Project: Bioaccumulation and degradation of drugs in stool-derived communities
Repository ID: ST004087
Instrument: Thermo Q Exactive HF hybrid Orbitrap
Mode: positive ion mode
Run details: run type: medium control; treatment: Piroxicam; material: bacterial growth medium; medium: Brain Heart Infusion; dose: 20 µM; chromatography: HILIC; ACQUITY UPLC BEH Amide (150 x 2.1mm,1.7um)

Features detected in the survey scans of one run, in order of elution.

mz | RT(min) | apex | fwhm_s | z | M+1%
114.1028 | 2.94 | 4.0e5 | 2 | - | -
457.2773 | 2.95 | 3.3e6 | 3 | 1 | 22
158.0925 | 2.95 | 3.1e6 | 2 | - | -
257.1973 | 2.95 | 2.0e6 | 2 | - | -
336.1403 | 2.95 | 1.8e6 | 2 | - | -
400.2307 | 2.95 | 1.6e6 | 3 | - | -
252.1344 | 2.95 | 1.3e6 | 2 | - | -
174.4716 | 2.95 | 1.2e6 | 2 | - | -
175.7699 | 2.95 | 1.2e6 | 2 | - | -
181.1566 | 2.95 | 1.1e6 | 2 | - | -
112.0872 | 2.95 | 1.0e6 | 3 | - | -
574.8070 | 2.95 | 9.0e5 | 3 | - | -
315.7130 | 2.95 | 8.7e5 | 3 | - | -
207.6268 | 2.95 | 5.0e5 | 4 | - | -
174.1351 | 2.96 | 1.2e6 | 2 | - | -
275.1792 | 2.96 | 9.2e5 | 2 | - | -
388.2306 | 2.96 | 7.1e5 | 6 | - | -
241.1295 | 2.96 | 4.8e5 | 3 | - | -
533.2937 | 2.96 | 4.6e5 | 3 | - | -
108.0559 | 2.96 | 3.8e5 | 4 | - | -
138.1366 | 2.96 | 3.4e6 | 2 | - | -
372.2244 | 2.96 | 2.8e6 | 2 | - | -
293.2184 | 2.96 | 2.8e6 | 2 | - | -
263.0875 | 2.96 | 2.4e6 | 3 | - | -
317.1935 | 2.96 | 2.0e6 | 3 | - | -
322.7085 | 2.96 | 2.0e6 | 2 | - | -
577.2472 | 2.96 | 1.9e6 | 2 | - | -
315.2029 | 2.96 | 1.5e6 | 3 | - | -
258.1872 | 2.96 | 1.4e6 | 3 | - | -
147.6138 | 2.96 | 1.2e6 | 2 | - | -
146.6143 | 2.96 | 1.1e6 | 2 | - | -
92.1314 | 2.96 | 1.1e6 | 2 | - | -
131.0836 | 2.96 | 1.1e6 | 2 | - | -
582.3020 | 2.96 | 9.3e5 | 4 | 2 | 81
669.3523 | 2.96 | 8.9e5 | 3 | 2 | 93
431.2615 | 2.96 | 7.6e5 | 2 | - | -
154.1569 | 2.96 | 7.6e5 | 2 | - | -
329.1933 | 2.96 | 7.1e5 | 4 | - | -
633.3453 | 2.96 | 6.7e5 | 4 | - | -
146.1290 | 2.96 | 6.6e5 | 2 | - | -
335.1566 | 2.96 | 5.2e5 | 3 | - | -
113.0712 | 2.96 | 5.0e5 | 6 | - | -
98.0604 | 2.96 | 3.2e5 | 7 | - | -
490.2149 | 2.97 | 3.8e6 | 2 | 1 | 22
396.2370 | 2.97 | 3.2e6 | 2 | 2 | 45
494.3089 | 2.97 | 2.7e6 | 3 | 1 | 29
360.2244 | 2.97 | 2.1e6 | 3 | - | -
313.1872 | 2.97 | 1.4e6 | 2 | - | -
101.1077 | 2.97 | 1.4e6 | 2 | - | -
112.0759 | 2.97 | 1.4e6 | 2 | - | -
438.7364 | 2.97 | 1.2e6 | 2 | - | -
390.2348 | 2.97 | 1.0e6 | 3 | - | -
191.0663 | 2.97 | 9.8e5 | 2 | - | -
384.1878 | 2.97 | 9.6e5 | 3 | - | -
102.0917 | 2.97 | 8.5e5 | 3 | - | -
301.1872 | 2.97 | 6.9e5 | 2 | - | -
111.0919 | 2.97 | 6.9e5 | 2 | - | -
517.2742 | 2.97 | 6.0e5 | 4 | - | -
445.2773 | 2.97 | 6.0e5 | 4 | - | -
398.2402 | 2.97 | 5.6e5 | 3 | - | -
120.6074 | 2.97 | 5.0e5 | 2 | - | -
503.2815 | 2.97 | 4.2e5 | 4 | - | -
261.6613 | 2.97 | 3.3e5 | 4 | - | -
430.2413 | 2.98 | 3.9e6 | 2 | 1 | 23
247.6581 | 2.98 | 3.3e6 | 3 | - | -
289.1871 | 2.98 | 2.8e6 | 2 | - | -
70.0656 | 2.98 | 1.6e6 | 4 | - | -
402.2347 | 2.98 | 9.5e5 | 2 | - | -
611.3048 | 2.98 | 7.9e5 | 5 | 2 | 106
411.2173 | 2.98 | 7.3e5 | 2 | - | -
487.2889 | 2.98 | 6.5e5 | 2 | - | -
61.5393 | 2.98 | 5.7e5 | 2 | - | -
475.2883 | 2.98 | 5.6e5 | 4 | - | -
428.2171 | 2.98 | 5.4e5 | 4 | - | -
61.5384 | 2.98 | 5.1e5 | 2 | - | -
96.0448 | 2.98 | 4.2e5 | 4 | - | -
257.1245 | 2.98 | 2.1e6 | 5 | - | -
391.2010 | 2.98 | 2.0e6 | 2 | - | -
285.1195 | 2.98 | 1.4e6 | 3 | - | -
533.2751 | 2.98 | 9.8e5 | 2 | - | -
477.7515 | 2.98 | 8.9e5 | 2 | - | -
231.6227 | 2.98 | 8.4e5 | 2 | - | -
443.2614 | 2.98 | 7.5e5 | 2 | - | -
219.1472 | 2.98 | 5.1e5 | 2 | - | -
321.1406 | 2.99 | 3.7e6 | 2 | - | -
319.1978 | 2.99 | 2.4e6 | 3 | 1 | 22
391.1461 | 2.99 | 2.0e6 | 2 | - | -
375.1990 | 2.99 | 1.8e6 | 2 | - | -
522.7644 | 2.99 | 1.6e6 | 2 | 2 | 57
260.0531 | 2.99 | 1.1e6 | 2 | - | -
347.2041 | 2.99 | 1.0e6 | 3 | - | -
657.3276 | 2.99 | 9.5e5 | 2 | 2 | 96
558.3247 | 2.99 | 9.3e5 | 2 | - | -
257.1791 | 2.99 | 8.4e5 | 2 | - | -
249.0719 | 2.99 | 7.7e5 | 2 | - | -
267.1566 | 2.99 | 7.6e5 | 2 | - | -
64.0327 | 2.99 | 6.0e5 | 2 | - | -
80.0500 | 2.99 | 4.5e5 | 6 | - | -
344.7220 | 2.99 | 3.3e5 | 5 | - | -
347.1929 | 3.00 | 3.6e6 | 2 | - | -
213.0983 | 3.00 | 2.9e6 | 4 | 1 | 11
388.2921 | 3.00 | 1.8e6 | 4 | - | -
318.1298 | 3.00 | 1.7e6 | 3 | - | -
219.1341 | 3.00 | 1.3e6 | 2 | - | -
416.2981 | 3.00 | 1.1e6 | 4 | - | -
416.2255 | 3.00 | 1.1e6 | 2 | - | -
221.0769 | 3.00 | 1.1e6 | 2 | - | -
473.2724 | 3.00 | 1.1e6 | 2 | - | -
578.7959 | 3.00 | 9.5e5 | 2 | - | -
314.1462 | 3.00 | 8.8e5 | 3 | - | -
534.2523 | 3.00 | 8.4e5 | 2 | - | -
225.6450 | 3.00 | 8.2e5 | 2 | - | -
376.1465 | 3.00 | 7.8e5 | 3 | - | -
695.3422 | 3.00 | 6.9e5 | 2 | - | -
406.1574 | 3.00 | 6.2e5 | 2 | - | -
418.2296 | 3.00 | 5.8e5 | 3 | - | -
384.2060 | 3.00 | 5.8e5 | 2 | - | -
249.1446 | 3.00 | 5.1e5 | 2 | - | -
331.1978 | 3.00 | 4.3e5 | 2 | - | -
406.2181 | 3.00 | 4.0e5 | 4 | - | -
588.2954 | 3.00 | 4.0e5 | 2 | - | -
549.2466 | 3.00 | 3.6e5 | 2 | - | -
458.2378 | 3.00 | 3.5e5 | 2 | - | -
439.9240 | 3.00 | 3.3e5 | 2 | - | -
318.1773 | 3.00 | 3.2e5 | 2 | - | -
208.6528 | 3.00 | 3.2e6 | 3 | 2 | 20
266.1788 | 3.00 | 2.4e6 | 2 | 2 | 33
319.1614 | 3.00 | 1.9e6 | 3 | 1 | 14
251.1666 | 3.00 | 1.9e6 | 3 | 2 | 19
294.1482 | 3.00 | 1.5e6 | 2 | - | -
222.6558 | 3.00 | 1.5e6 | 3 | - | -
489.2668 | 3.00 | 1.0e6 | 2 | 1 | 23
662.3177 | 3.00 | 1.0e6 | 2 | 2 | 120
226.0823 | 3.00 | 6.8e5 | 2 | - | -
377.2147 | 3.00 | 5.9e5 | 2 | - | -
291.1742 | 3.00 | 5.1e5 | 2 | - | -
445.3137 | 3.00 | 4.5e5 | 4 | - | -
355.1728 | 3.00 | 3.3e5 | 2 | - | -
270.1198 | 3.01 | 3.3e6 | 2 | 1 | 12
333.1883 | 3.01 | 2.2e6 | 2 | - | -
194.6497 | 3.01 | 1.8e6 | 3 | - | -
523.7533 | 3.01 | 1.1e6 | 2 | 2 | 48
244.1715 | 3.01 | 7.6e5 | 2 | - | -
233.1246 | 3.01 | 7.2e5 | 4 | - | -
409.7350 | 3.01 | 7.0e5 | 3 | - | -
230.1683 | 3.01 | 6.5e5 | 3 | - | -
349.2081 | 3.01 | 6.4e5 | 2 | - | -
429.2462 | 3.01 | 6.0e5 | 3 | - | -
322.1544 | 3.01 | 5.9e5 | 2 | - | -
287.2442 | 3.01 | 5.5e5 | 3 | - | -
323.2003 | 3.01 | 5.2e5 | 2 | - | -
211.6417 | 3.01 | 4.5e5 | 2 | - | -
256.6448 | 3.01 | 4.4e5 | 3 | - | -
418.2046 | 3.01 | 4.1e5 | 5 | - | -
349.1356 | 3.01 | 3.5e5 | 2 | - | -
377.1306 | 3.02 | 4.0e6 | 2 | - | -
338.5130 | 3.02 | 2.1e6 | 2 | 3 | 51
649.8196 | 3.02 | 1.7e6 | 2 | 2 | 89
361.1833 | 3.02 | 1.7e6 | 3 | - | -
277.1507 | 3.02 | 1.3e6 | 2 | - | -
467.7411 | 3.02 | 1.2e6 | 2 | 2 | 53
163.1078 | 3.02 | 1.2e6 | 2 | - | -
346.2087 | 3.02 | 1.1e6 | 5 | - | -
263.1611 | 3.02 | 9.8e5 | 3 | 2 | 20
215.6481 | 3.02 | 9.4e5 | 3 | - | -
654.3581 | 3.02 | 8.6e5 | 2 | - | -
237.1759 | 3.02 | 8.4e5 | 3 | - | -
405.2099 | 3.02 | 7.5e5 | 3 | - | -
473.3451 | 3.02 | 7.3e5 | 2 | - | -
374.2148 | 3.02 | 7.0e5 | 3 | - | -
525.3152 | 3.02 | 5.9e5 | 2 | - | -
287.6811 | 3.02 | 5.0e5 | 4 | - | -
803.3776 | 3.02 | 4.6e5 | 2 | - | -
315.6881 | 3.02 | 4.5e5 | 3 | - | -
579.2983 | 3.02 | 4.4e5 | 2 | - | -
448.2396 | 3.02 | 4.2e5 | 4 | - | -
434.2376 | 3.02 | 4.2e5 | 2 | - | -
459.2562 | 3.02 | 4.2e5 | 2 | - | -
342.1412 | 3.02 | 4.1e5 | 3 | - | -
459.3296 | 3.02 | 3.9e5 | 2 | - | -
373.6825 | 3.02 | 3.8e5 | 3 | - | -
390.2103 | 3.02 | 3.3e5 | 4 | - | -
206.1270 | 3.02 | 3.2e5 | 3 | - | -
349.2173 | 3.02 | 3.1e5 | 2 | - | -
387.7127 | 3.02 | 2.3e6 | 2 | 2 | 44
205.1185 | 3.02 | 1.5e6 | 3 | - | -
377.2034 | 3.02 | 1.1e6 | 2 | - | -
213.2076 | 3.02 | 1.0e6 | 4 | - | -
526.7732 | 3.02 | 8.4e5 | 2 | 2 | 67
360.1992 | 3.02 | 8.0e5 | 4 | - | -
244.1240 | 3.02 | 7.5e5 | 2 | - | -
298.6852 | 3.02 | 6.0e5 | 2 | - | -
279.6773 | 3.02 | 5.8e5 | 3 | - | -
294.6894 | 3.02 | 5.6e5 | 2 | - | -
542.7733 | 3.02 | 5.6e5 | 2 | - | -
287.6728 | 3.02 | 4.7e5 | 2 | - | -
325.1671 | 3.02 | 3.7e5 | 2 | - | -
389.2957 | 3.02 | 3.5e5 | 3 | - | -
591.2942 | 3.03 | 4.6e6 | 3 | 2 | 50
397.2561 | 3.03 | 4.6e6 | 3 | 1 | 20
